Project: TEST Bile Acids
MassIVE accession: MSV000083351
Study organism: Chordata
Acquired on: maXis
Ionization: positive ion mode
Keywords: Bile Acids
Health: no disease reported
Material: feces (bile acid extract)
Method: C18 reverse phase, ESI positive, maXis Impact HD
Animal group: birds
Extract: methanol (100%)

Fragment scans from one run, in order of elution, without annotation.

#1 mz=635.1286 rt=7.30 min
[635.1288=100 | 299.0598=14 | 357.0701=12 | 300.0650=11 | 301.0633=10 | 184.0709=10 | 223.0633=8 | 225.0596=6 | 224.0647=5 | 355.0712=5 | 302.0547=5 | 227.0428=4 | 285.0142=3 | 356.0768=3 | 431.0930=3 | 375.2290=3 | 375.0777=3 | 361.0327=3 | 358.0725=2 | 226.0446=2 | 359.0384=2 | 367.1156=2]

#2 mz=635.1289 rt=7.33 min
[635.1293=100 | 301.0585=18 | 299.0631=14 | 227.0399=12 | 223.0638=11 | 357.0717=11 | 184.0712=8 | 225.0470=8 | 356.0729=6 | 302.0615=6 | 361.0295=6 | 224.0661=5 | 281.0467=5 | 374.0919=4 | 355.0734=4 | 633.4234=4 | 226.0625=4 | 167.0553=4 | 105.0740=4 | 359.0328=3 | 431.0876=3 | 131.9728=3]

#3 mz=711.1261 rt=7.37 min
[711.1292=100 | 184.0717=26 | 361.0255=9 | 224.0618=6 | 359.0410=5 | 356.0648=5 | 223.0658=4 | 355.0659=4 | 357.0446=4 | 227.0183=4 | 362.0227=4 | 366.9751=4 | 417.0365=3 | 415.0399=3 | 151.0273=3 | 538.3547=3 | 287.0076=3 | 303.0762=3 | 413.2751=3]

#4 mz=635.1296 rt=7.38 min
[635.1298=100 | 357.0659=15 | 355.0688=8 | 299.0594=7 | 356.0667=7 | 225.0481=6 | 358.0694=6 | 301.0610=6 | 223.0627=5 | 300.0604=4 | 303.0197=4 | 361.0263=4 | 227.0416=4 | 287.0093=3 | 286.0121=3 | 359.0568=3 | 167.0543=3 | 224.0638=2 | 362.0277=2 | 184.0709=2 | 360.0309=2 | 283.2610=2]

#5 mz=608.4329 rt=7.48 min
[347.1883=100 | 327.1625=35 | 348.1909=32 | 329.1746=30 | 184.0750=27 | 311.1697=26 | 365.2032=23 | 345.1976=20 | 346.1859=16 | 263.1645=14 | 328.1686=14 | 217.0422=12 | 177.1298=11 | 307.1328=11 | 605.4549=11 | 325.1557=10 | 330.1717=9 | 181.1134=9 | 278.1191=9 | 121.0287=8 | 164.9243=8 | 349.1923=8]

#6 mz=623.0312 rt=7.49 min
[540.0053=100 | 623.0303=97 | 477.9897=38 | 558.0162=35 | 455.9865=21 | 475.9937=21 | 393.9699=19 | 415.9706=14 | 331.9528=13 | 413.9760=12 | 541.0103=10 | 351.9599=9 | 289.9415=8 | 457.9831=6 | 269.9345=5 | 353.9573=5 | 478.9876=4 | 333.9492=4 | 329.9557=4 | 395.9639=4]

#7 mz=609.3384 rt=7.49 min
[609.3397=100 | 184.0746=4 | 347.1896=2 | 283.2671=2 | 606.3855=2 | 205.1527=1 | 411.9688=1 | 341.0216=1 | 190.1080=1]

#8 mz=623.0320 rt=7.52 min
[623.0306=100 | 540.0054=91 | 323.2552=41 | 477.9880=34 | 558.0148=28 | 475.9951=20 | 393.9690=20 | 455.9874=16 | 413.9756=12 | 415.9715=12 | 541.0076=10 | 331.9529=9 | 351.9599=8 | 324.2569=7 | 289.9410=6 | 457.9801=6 | 559.0171=5 | 395.9667=5 | 291.9394=4 | 478.9846=4 | 290.9270=4 | 373.9638=4]

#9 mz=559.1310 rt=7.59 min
[559.1306=100 | 357.0661=7 | 301.0589=7 | 225.0434=7 | 225.0561=5 | 226.0442=4 | 223.0642=4 | 299.0606=4 | 287.0080=4 | 227.0399=4 | 285.0077=3 | 224.0630=3 | 358.0663=3 | 356.0718=3 | 355.0688=3 | 300.0618=2 | 286.0104=2 | 302.0588=2 | 359.0662=1 | 288.0107=1 | 283.0437=1 | 373.0936=1]

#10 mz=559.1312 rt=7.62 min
[559.1313=100 | 357.0681=8 | 301.0595=7 | 223.0634=6 | 225.0557=5 | 287.0072=5 | 227.0405=5 | 299.0620=4 | 358.0685=4 | 224.0649=3 | 300.0626=3 | 226.0454=3 | 356.0707=3 | 302.0605=3 | 355.0699=3 | 285.0102=3 | 286.0090=2 | 305.0181=2 | 288.0062=2 | 359.0659=1 | 303.0217=1 | 228.0403=1]

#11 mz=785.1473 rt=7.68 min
[184.0731=100 | 785.1484=34 | 185.0771=6 | 223.0620=5 | 418.9879=4]

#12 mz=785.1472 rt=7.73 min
[785.1469=100 | 184.0731=26 | 223.0617=7 | 417.0347=5 | 357.0635=5 | 415.0383=4 | 361.0288=4 | 360.0329=3 | 356.0716=3 | 355.0663=3 | 225.0632=3 | 359.0424=3 | 418.0341=2 | 346.9749=2 | 416.0367=2 | 301.0557=2 | 287.0060=2 | 167.0552=2 | 419.0007=2 | 420.9975=2 | 491.0511=2 | 362.0281=2]

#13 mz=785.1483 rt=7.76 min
[184.0730=100 | 785.1495=89 | 361.0311=8 | 416.0382=6 | 357.0666=5 | 299.0566=5 | 491.0590=4 | 286.9153=4 | 362.0268=4]

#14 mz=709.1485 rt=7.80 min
[709.1481=100 | 357.0683=12 | 223.0639=12 | 301.0583=10 | 299.0631=10 | 355.0700=9 | 356.0737=8 | 300.0632=7 | 359.0280=5 | 225.0604=5 | 431.0847=5 | 224.0652=4 | 361.0242=4 | 360.0306=4 | 358.0657=4 | 227.0397=4 | 226.0440=3 | 184.0733=3 | 302.0583=3 | 285.0091=3 | 375.0798=3 | 167.0550=2]

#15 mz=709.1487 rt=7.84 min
[709.1479=100 | 357.0656=16 | 184.0740=13 | 356.0688=11 | 355.0721=11 | 300.0618=10 | 223.0627=9 | 299.0620=7 | 301.0576=6 | 707.1915=6 | 225.0595=6 | 431.0956=5 | 359.0299=5 | 373.0950=5 | 363.2530=4 | 358.0678=4 | 287.0078=4 | 225.0403=4 | 305.0237=4 | 374.0820=3 | 185.0763=3 | 366.2629=3]

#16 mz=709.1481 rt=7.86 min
[709.1484=100 | 357.0685=12 | 355.0691=11 | 356.0695=10 | 299.0612=6 | 358.0689=5 | 223.0637=4 | 301.0601=4 | 361.0260=4 | 300.0664=4 | 359.0279=4 | 431.0860=3 | 285.0089=3 | 225.0472=3 | 226.0460=3 | 286.0095=2 | 375.0837=2 | 430.0918=2 | 360.0317=2 | 287.0074=2 | 224.0661=2 | 184.0733=2]

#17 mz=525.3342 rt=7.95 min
[525.3326=100 | 184.0732=39 | 522.5938=10 | 104.1076=8 | 467.2881=5 | 523.6036=4 | 341.3102=3 | 449.2862=3 | 318.1689=2 | 133.0827=2 | 258.1055=2 | 190.0171=2 | 281.0918=2 | 278.1209=2 | 160.0543=2]

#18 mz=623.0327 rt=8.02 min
[623.0327=100 | 540.0070=93 | 477.9888=33 | 558.0181=31 | 475.9931=22 | 393.9706=19 | 455.9861=18 | 415.9739=15 | 413.9791=12 | 541.0092=12 | 331.9545=11 | 621.0977=11 | 351.9609=10 | 620.0998=9 | 289.9426=7 | 457.9807=6 | 395.9673=5 | 290.9290=5 | 373.9640=5 | 559.0232=4 | 311.9491=4 | 353.9551=4]

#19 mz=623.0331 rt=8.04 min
[540.0064=100 | 623.0321=98 | 477.9897=40 | 558.0163=30 | 475.9939=22 | 393.9712=22 | 455.9865=21 | 413.9760=15 | 331.9549=14 | 415.9730=13 | 541.0114=10 | 351.9604=10 | 621.0988=8 | 289.9417=6 | 457.9836=5 | 559.0232=5 | 290.9284=5 | 353.9561=5 | 478.9898=5 | 269.9384=5 | 287.9479=5 | 620.0984=5]

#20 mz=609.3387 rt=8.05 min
[609.3388=100 | 165.0901=25 | 355.0811=3 | 359.0269=3 | 199.1501=2 | 283.2617=2 | 166.0952=2 | 178.0825=2 | 211.8794=2 | 299.0779=2 | 133.0896=2 | 164.0766=1 | 168.0995=1 | 109.0637=1]

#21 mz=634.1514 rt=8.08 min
[634.1509=100 | 357.0689=9 | 358.0681=8 | 301.0611=6 | 356.0695=5 | 225.0575=4 | 223.0630=4 | 300.0631=4 | 359.0661=4 | 361.0255=3 | 287.0082=3 | 224.0646=3 | 227.0426=3 | 286.0093=3 | 355.0711=3 | 299.0618=3 | 302.0591=2 | 362.0266=2 | 285.0106=2 | 373.1001=2 | 375.0845=2 | 374.0970=2]

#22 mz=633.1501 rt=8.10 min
[633.1503=100 | 357.0683=13 | 355.0698=7 | 356.0711=7 | 301.0603=7 | 223.0635=7 | 299.0629=6 | 358.0684=5 | 287.0080=5 | 285.0099=5 | 300.0624=4 | 361.0271=4 | 225.0552=4 | 224.0644=3 | 227.0401=3 | 286.0103=3 | 226.0442=2 | 359.0282=2 | 360.0304=2 | 373.0981=2 | 302.0611=2 | 167.0558=2]

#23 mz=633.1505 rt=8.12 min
[633.1507=100 | 357.0687=20 | 299.0627=12 | 301.0608=11 | 223.0631=11 | 355.0694=10 | 356.0702=10 | 358.0681=8 | 225.0526=8 | 361.0254=8 | 300.0622=7 | 285.0087=7 | 224.0646=7 | 227.0394=6 | 287.0101=6 | 286.0117=5 | 167.0550=4 | 359.0289=4 | 303.0208=4 | 373.0965=4 | 375.0800=4 | 226.0475=4]

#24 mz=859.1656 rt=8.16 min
[859.1667=100 | 359.0306=8 | 299.0636=7 | 184.0726=7 | 413.2661=6 | 223.0629=6 | 417.0358=6 | 361.0272=5 | 355.0735=4 | 360.0286=4 | 415.0338=4 | 416.0365=3 | 357.0634=3 | 225.0473=3 | 167.0578=3 | 356.0731=3 | 420.9901=3 | 301.0507=2 | 224.0635=2 | 344.9710=2 | 371.1012=2 | 285.0123=2]

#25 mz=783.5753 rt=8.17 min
[393.2964=100 | 413.2657=61 | 184.0729=32 | 394.2999=20 | 414.2675=10 | 301.1406=7]

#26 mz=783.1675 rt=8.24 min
[783.1669=100 | 223.0645=15 | 184.0734=12 | 299.0634=12 | 355.0706=11 | 356.0710=10 | 357.0679=9 | 301.0602=7 | 300.0638=6 | 224.0643=6 | 225.0540=6 | 358.0684=4 | 430.0878=4 | 361.0276=4 | 360.0291=4 | 429.0900=4 | 373.1001=3 | 431.0861=3 | 226.0437=3 | 359.0288=3 | 285.0092=3 | 432.0883=2]

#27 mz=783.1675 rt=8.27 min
[783.1673=100 | 184.0739=36 | 299.0620=20 | 357.0683=20 | 355.0684=18 | 356.0701=17 | 223.0632=14 | 301.0592=14 | 300.0614=12 | 224.0652=10 | 431.0906=9 | 430.0884=8 | 360.0301=8 | 167.0564=7 | 225.0435=7 | 429.0843=7 | 361.0253=7 | 359.0295=6 | 358.0692=6 | 285.0102=5 | 375.0795=5 | 225.0627=5]

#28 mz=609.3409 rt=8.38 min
[609.3419=100 | 184.0686=12 | 299.0598=11 | 607.4540=6 | 355.0731=6 | 503.3340=5 | 239.1372=5 | 606.4779=5 | 282.2801=5 | 393.3026=5 | 312.2921=5]

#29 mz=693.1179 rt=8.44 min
[693.1165=100 | 420.9915=6 | 419.9967=4 | 344.9759=2 | 299.0612=2 | 346.9763=2 | 417.0413=2 | 167.0563=2 | 359.0278=2 | 360.0385=2 | 551.0181=2 | 223.0633=2 | 416.0399=2 | 225.0449=2 | 301.0616=2 | 184.0733=1 | 357.0693=1 | 356.0747=1 | 491.0536=1 | 224.0671=1 | 402.9774=1 | 239.0942=1]

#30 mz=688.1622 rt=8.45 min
[418.9947=100 | 299.0625=81 | 223.0645=70 | 415.0365=66 | 225.0407=51 | 167.0548=48 | 355.0675=45 | 359.0293=38 | 344.9786=36 | 489.0571=34 | 300.0636=32 | 419.9946=29 | 416.0412=27 | 239.0951=26 | 285.0109=25 | 149.0441=24 | 420.9948=23 | 360.0269=19 | 417.0370=19 | 281.0520=19 | 460.9518=19 | 224.0662=17]

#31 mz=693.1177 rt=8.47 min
[693.1168=100 | 420.9948=4 | 167.0582=4 | 418.9966=3 | 357.0697=2 | 239.0954=2 | 300.0604=2 | 223.0617=2 | 476.9974=2 | 491.0540=2 | 301.0609=2 | 225.0447=2 | 299.0621=2 | 169.0558=2 | 635.1362=2 | 417.0448=2 | 420.0028=2 | 634.1469=2 | 168.0603=1 | 633.1520=1 | 345.9908=1 | 360.0291=1]

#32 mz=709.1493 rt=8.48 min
[709.1562=100 | 707.1682=58 | 167.0556=9 | 211.2044=8 | 285.2383=7 | 360.0286=6 | 299.0561=5 | 362.0264=5 | 477.0025=5 | 224.0668=4 | 184.0793=4 | 707.4901=4 | 225.0585=4 | 534.9805=4 | 571.4727=4 | 239.0932=3 | 313.2859=3 | 421.9987=3 | 361.0216=3 | 374.0796=3 | 419.9895=3]

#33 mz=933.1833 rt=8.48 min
[933.1832=100 | 355.0688=12 | 359.0254=11 | 223.0624=11 | 167.0565=9 | 299.0639=8 | 417.0349=8 | 415.0385=8 | 357.0621=7 | 416.0390=7 | 418.9973=6 | 356.0697=6 | 361.0274=6 | 419.9980=5 | 360.0276=5 | 490.0544=5 | 300.0672=5 | 431.0741=5 | 418.0314=5 | 420.9969=5 | 491.0524=5 | 301.0546=4]

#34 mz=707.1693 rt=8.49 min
[707.1689=100 | 357.0687=15 | 355.0695=10 | 356.0714=9 | 299.0624=9 | 223.0623=8 | 301.0605=7 | 359.0294=7 | 361.0272=7 | 300.0641=5 | 360.0307=5 | 431.0851=4 | 225.0555=4 | 358.0689=4 | 285.0087=4 | 373.0954=3 | 224.0645=3 | 287.0074=3 | 167.0545=3 | 371.0998=3 | 286.0121=2 | 362.0263=2]

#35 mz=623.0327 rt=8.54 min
[540.0066=100 | 623.0327=95 | 477.9891=37 | 558.0168=33 | 393.9707=22 | 475.9941=20 | 455.9876=17 | 413.9765=15 | 415.9721=13 | 331.9536=11 | 541.0095=10 | 351.9605=8 | 289.9456=6 | 373.9663=5 | 287.9465=5 | 333.9498=5 | 457.9845=5 | 478.9865=5 | 353.9565=5 | 395.9669=4 | 269.9351=4 | 329.9583=4]

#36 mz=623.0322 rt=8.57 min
[623.0327=100 | 540.0066=94 | 477.9897=37 | 558.0167=29 | 475.9935=20 | 393.9706=20 | 455.9871=19 | 413.9776=14 | 415.9716=12 | 541.0082=11 | 331.9551=11 | 351.9582=9 | 289.9470=6 | 457.9858=5 | 373.9625=5 | 353.9566=4 | 478.9881=4 | 395.9689=4]

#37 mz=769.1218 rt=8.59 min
[767.1336=100 | 184.0741=81 | 769.1253=61 | 455.3264=8 | 554.9650=8 | 225.0590=7 | 299.0653=7 | 422.9876=7 | 709.1603=7 | 536.9720=7 | 167.0573=6 | 335.2274=6 | 628.5264=6 | 627.5184=6 | 767.5461=5 | 274.0901=5 | 95.0872=5 | 145.1028=5 | 303.1990=5 | 267.2266=5 | 301.0546=5 | 236.2424=5]

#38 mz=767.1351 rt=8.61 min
[767.1360=100 | 184.0753=12 | 223.0637=12 | 355.0690=9 | 357.0686=8 | 417.0284=8 | 416.0374=7 | 418.9943=6 | 707.1694=6 | 421.0004=6 | 225.0634=5 | 167.0560=5 | 356.0857=5 | 418.0362=5 | 419.9919=4 | 709.1660=4 | 415.0294=4 | 299.0615=4 | 489.0606=4 | 421.9930=4 | 477.0045=3 | 373.0984=3]

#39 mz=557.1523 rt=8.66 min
[557.1519=100 | 225.0453=24 | 301.0536=19 | 224.0648=17 | 357.0655=17 | 300.0581=14 | 299.0552=13 | 227.0439=13 | 302.0569=13 | 303.0197=11 | 356.0732=10 | 226.0439=10 | 285.0096=9 | 555.4370=9 | 167.0548=8 | 227.0214=8 | 281.0473=8 | 355.0757=8 | 288.0020=7 | 499.2724=7 | 305.0200=7 | 282.2815=7]

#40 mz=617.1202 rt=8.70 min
[617.1194=100 | 299.0629=15 | 301.0591=12 | 223.0609=10 | 300.0619=8 | 225.0615=8 | 357.0703=6 | 540.0043=6 | 226.0457=5 | 227.0404=5 | 225.0406=5 | 355.0679=4 | 393.9660=4 | 224.0615=4 | 356.0718=3 | 285.0095=3 | 358.0689=2 | 477.9979=2 | 359.0630=2 | 558.0142=2 | 302.0622=2 | 303.0221=2]

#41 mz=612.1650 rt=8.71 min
[299.0628=100 | 223.0635=64 | 355.0709=57 | 225.0437=44 | 300.0630=25 | 301.0596=17 | 356.0726=16 | 285.0111=13 | 357.0670=12 | 224.0648=11 | 297.0826=10 | 281.0508=10 | 227.0375=7 | 609.3416=7 | 373.0797=7 | 226.0412=6]

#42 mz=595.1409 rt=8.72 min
[299.0629=100 | 225.0439=45 | 285.0101=45 | 355.0708=42 | 223.0642=39 | 239.0951=21 | 300.0609=19 | 356.0703=17 | 301.0598=16 | 281.0528=16 | 310.3096=14 | 167.0550=13 | 357.0658=11 | 286.0079=10 | 303.0225=10 | 224.0655=8 | 373.0832=8 | 240.0932=7 | 419.0031=7 | 266.9988=5 | 283.0340=5 | 419.9934=5]

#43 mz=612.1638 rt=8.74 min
[299.0634=100 | 609.3417=75 | 223.0644=66 | 225.0463=65 | 355.0694=55 | 224.0652=20 | 285.0081=18 | 610.3403=18 | 357.0669=16 | 300.0617=15 | 281.0506=14 | 301.0576=11 | 167.0546=11 | 297.0851=10 | 373.0752=9 | 226.0371=8 | 227.0357=7 | 302.0667=6 | 303.0204=6 | 356.0699=6 | 374.0773=6 | 267.0007=6]

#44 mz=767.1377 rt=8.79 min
[767.1353=100 | 299.0594=5 | 357.0640=4 | 223.0626=4 | 300.0623=4 | 623.5031=4 | 167.0547=3 | 355.0670=3 | 301.0634=3 | 420.9976=3 | 359.0222=3 | 419.9966=3 | 356.0716=3 | 358.0663=3 | 225.0408=3 | 624.5045=3 | 418.9935=2 | 239.0944=2 | 337.2712=2 | 400.9910=2 | 184.0699=2 | 415.0364=2]

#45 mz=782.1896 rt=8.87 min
[782.1877=100 | 357.0685=12 | 356.0713=9 | 355.0691=8 | 299.0627=6 | 301.0602=6 | 361.0263=5 | 358.0693=5 | 373.0988=5 | 223.0627=4 | 431.0866=4 | 359.0286=4 | 300.0626=4 | 285.0090=3 | 360.0291=3 | 371.1011=3 | 225.0600=3 | 359.0650=2 | 372.1021=2 | 167.0556=2 | 287.0081=2 | 362.0272=2]

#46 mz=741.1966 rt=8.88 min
[299.0618=100 | 359.0286=53 | 167.0554=33 | 239.0950=30 | 300.0626=24 | 415.0371=24 | 225.0431=19 | 355.0705=17 | 281.0516=16 | 360.0294=15 | 344.9771=15 | 301.0602=13 | 149.0450=11 | 361.0270=10 | 429.0891=9 | 416.0372=9 | 285.0103=9 | 341.0180=8 | 240.0960=6 | 221.0843=6 | 417.0356=5 | 356.0710=5]

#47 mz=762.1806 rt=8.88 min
[299.0618=100 | 355.0690=75 | 184.0755=60 | 359.0298=54 | 167.0543=53 | 239.0942=49 | 418.9980=43 | 300.0664=38 | 356.0718=36 | 223.0629=35 | 225.0428=28 | 360.0313=27 | 361.0280=27 | 415.0407=23 | 371.1005=21 | 285.0106=21 | 623.5083=19 | 489.0551=18 | 373.0822=17 | 341.0142=16 | 301.0591=15 | 281.0527=15]

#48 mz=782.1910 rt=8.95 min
[782.1897=100 | 357.0682=16 | 299.0603=11 | 355.0729=11 | 301.0652=10 | 184.0753=9 | 431.0901=9 | 356.0702=9 | 361.0275=8 | 223.0658=8 | 360.0294=7 | 358.0668=7 | 300.0646=6 | 359.0221=5 | 287.0127=5 | 375.0882=4 | 285.0101=4 | 432.0906=4 | 359.0651=4 | 371.0984=3 | 430.0908=3 | 225.0665=3]

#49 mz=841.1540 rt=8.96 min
[841.1535=100 | 359.0280=19 | 167.0554=15 | 299.0582=14 | 355.0704=12 | 356.0720=12 | 357.0681=12 | 418.9958=11 | 417.0334=11 | 223.0652=11 | 184.0735=10 | 415.0371=10 | 301.0633=7 | 169.0552=7 | 361.0217=7 | 781.1884=6 | 420.9877=6 | 608.9953=6 | 224.0640=5 | 225.0412=5 | 783.1945=5 | 475.0018=5]

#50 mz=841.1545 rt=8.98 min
[841.1534=100 | 167.0539=20 | 184.0734=18 | 359.0301=18 | 225.0403=15 | 301.0565=14 | 357.0673=13 | 418.9971=13 | 239.0917=10 | 356.0706=10 | 360.0292=9 | 781.1824=8 | 415.0309=8 | 149.0486=7 | 358.0708=7 | 421.9979=7 | 227.0359=7 | 492.9964=6 | 429.0880=6 | 168.0598=6 | 495.0279=6 | 355.0653=6]

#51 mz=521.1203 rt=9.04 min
[225.0448=100 | 299.0604=92 | 223.0625=40 | 167.0547=28 | 300.0685=19 | 281.0498=15 | 301.0553=15 | 184.0785=13 | 224.0675=13 | 283.0320=11 | 226.0450=10 | 361.0271=9 | 168.0602=8 | 282.2767=7 | 227.0280=7 | 268.2939=6 | 239.1004=6 | 355.0766=6 | 415.0347=6 | 207.0322=6 | 302.0539=5 | 321.2328=5]

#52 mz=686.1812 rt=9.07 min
[299.0616=100 | 355.0698=97 | 223.0638=85 | 225.0429=45 | 300.0616=26 | 356.0701=26 | 285.0105=24 | 359.0282=23 | 429.0868=19 | 357.0670=18 | 301.0610=16 | 224.0638=15 | 297.0831=14 | 371.1030=13 | 281.0515=13 | 373.0829=12 | 303.0203=9 | 430.0869=9 | 226.0431=8 | 167.0555=8 | 360.0300=6 | 361.0273=5]

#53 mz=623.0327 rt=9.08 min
[540.0067=100 | 623.0325=96 | 477.9888=40 | 558.0176=35 | 475.9936=21 | 455.9886=20 | 393.9707=20 | 413.9768=14 | 415.9724=13 | 541.0096=13 | 331.9552=9 | 351.9610=7 | 457.9841=7 | 289.9449=6 | 353.9558=5 | 395.9688=4 | 478.9879=4 | 287.9485=4]

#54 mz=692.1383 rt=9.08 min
[692.1383=100 | 357.0704=11 | 301.0597=9 | 300.0618=9 | 223.0650=7 | 299.0636=6 | 356.0681=5 | 225.0595=5 | 224.0645=5 | 302.0620=5 | 358.0663=4 | 359.0635=4 | 227.0380=4 | 355.0652=4 | 361.0267=3 | 226.0453=3 | 287.0110=3 | 431.0838=2 | 360.0320=2 | 375.0829=2 | 303.0613=2 | 432.0858=2]

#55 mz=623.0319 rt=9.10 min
[540.0059=100 | 623.0326=97 | 477.9897=36 | 558.0173=34 | 393.9707=22 | 475.9948=22 | 455.9868=20 | 413.9777=15 | 415.9717=14 | 331.9533=13 | 541.0078=11 | 351.9616=9 | 289.9421=7 | 457.9861=7 | 395.9669=5 | 478.9891=5 | 290.9280=5 | 353.9543=5 | 559.0212=4 | 291.9399=4]

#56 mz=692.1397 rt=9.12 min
[692.1409=100 | 300.0614=19 | 357.0597=17 | 225.0587=16 | 689.5009=14 | 657.5928=13 | 321.2517=12 | 358.0797=11 | 299.0573=10 | 297.1489=9 | 300.0891=9 | 95.0896=8 | 356.0834=8 | 167.0646=8 | 241.1941=8 | 314.1441=8 | 213.1578=8]

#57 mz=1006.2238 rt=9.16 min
[1006.2195=100 | 355.0732=34 | 357.0672=31 | 223.0652=27 | 299.0585=22 | 356.0710=19 | 359.0322=17 | 373.0949=17 | 371.1023=15 | 225.0463=14 | 372.0994=14 | 298.0798=14 | 358.0663=13 | 361.0238=13 | 429.0924=13 | 430.0873=12 | 300.0640=12 | 297.0813=12 | 239.0952=11 | 374.0989=11 | 431.0895=10 | 224.0633=9]

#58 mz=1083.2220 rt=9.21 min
[1081.2219=100 | 1083.2240=100 | 355.0704=7 | 415.0403=7 | 359.0276=7 | 357.0559=6 | 372.0958=6 | 299.0579=5 | 417.0263=5 | 418.0438=5 | 361.0294=5 | 360.0252=4 | 223.0645=4 | 489.0518=4]

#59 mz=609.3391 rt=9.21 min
[609.3404=100 | 310.3089=11 | 344.9841=8 | 308.2934=7 | 299.0584=6 | 285.0142=4 | 415.0400=4 | 326.9644=4 | 355.0706=4 | 149.0484=3 | 311.3077=3 | 167.0541=3 | 239.1075=3 | 99.0446=3 | 606.5092=3 | 173.1380=3 | 125.1348=3 | 161.0877=3 | 226.0399=3 | 177.1676=2 | 205.1574=2 | 606.5397=2]

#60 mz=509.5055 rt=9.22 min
[254.2480=100 | 282.2804=100 | 283.2835=23 | 255.2497=18 | 253.2655=12 | 281.2927=12 | 299.3072=11 | 310.3086=9 | 271.2731=9 | 226.2160=5 | 256.2573=4]

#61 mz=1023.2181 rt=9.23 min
[299.0629=100 | 239.0965=96 | 355.0706=78 | 359.0255=70 | 167.0551=56 | 356.0683=44 | 418.9936=35 | 300.0603=32 | 415.0397=29 | 429.0901=28 | 240.0971=23 | 360.0262=22 | 301.0561=21 | 285.0090=19 | 225.0424=18 | 241.0957=18 | 361.0214=18 | 564.0753=15 | 358.0733=15 | 476.0028=15 | 221.0870=15 | 357.0746=14]

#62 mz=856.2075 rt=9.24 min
[856.2070=100 | 357.0687=22 | 355.0709=18 | 356.0704=16 | 358.0689=10 | 299.0628=9 | 361.0266=9 | 373.0971=8 | 301.0605=8 | 300.0635=7 | 359.0298=7 | 360.0292=6 | 223.0639=6 | 371.1009=6 | 431.0875=6 | 285.0099=6 | 372.1021=5 | 430.0885=4 | 359.0649=4 | 287.0084=4 | 225.0480=4 | 374.0961=3]

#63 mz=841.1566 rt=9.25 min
[841.1499=100 | 184.0731=18 | 239.0985=9 | 421.9904=8 | 241.0942=8 | 839.2483=8 | 358.0645=7 | 225.0403=7 | 420.9976=7 | 356.0713=6 | 283.0615=6 | 491.0801=6 | 299.0673=6 | 375.0754=6 | 475.0030=6 | 507.0839=6 | 297.0733=6 | 566.0620=6 | 669.4692=6 | 419.9876=5 | 285.0132=5 | 359.0227=5]
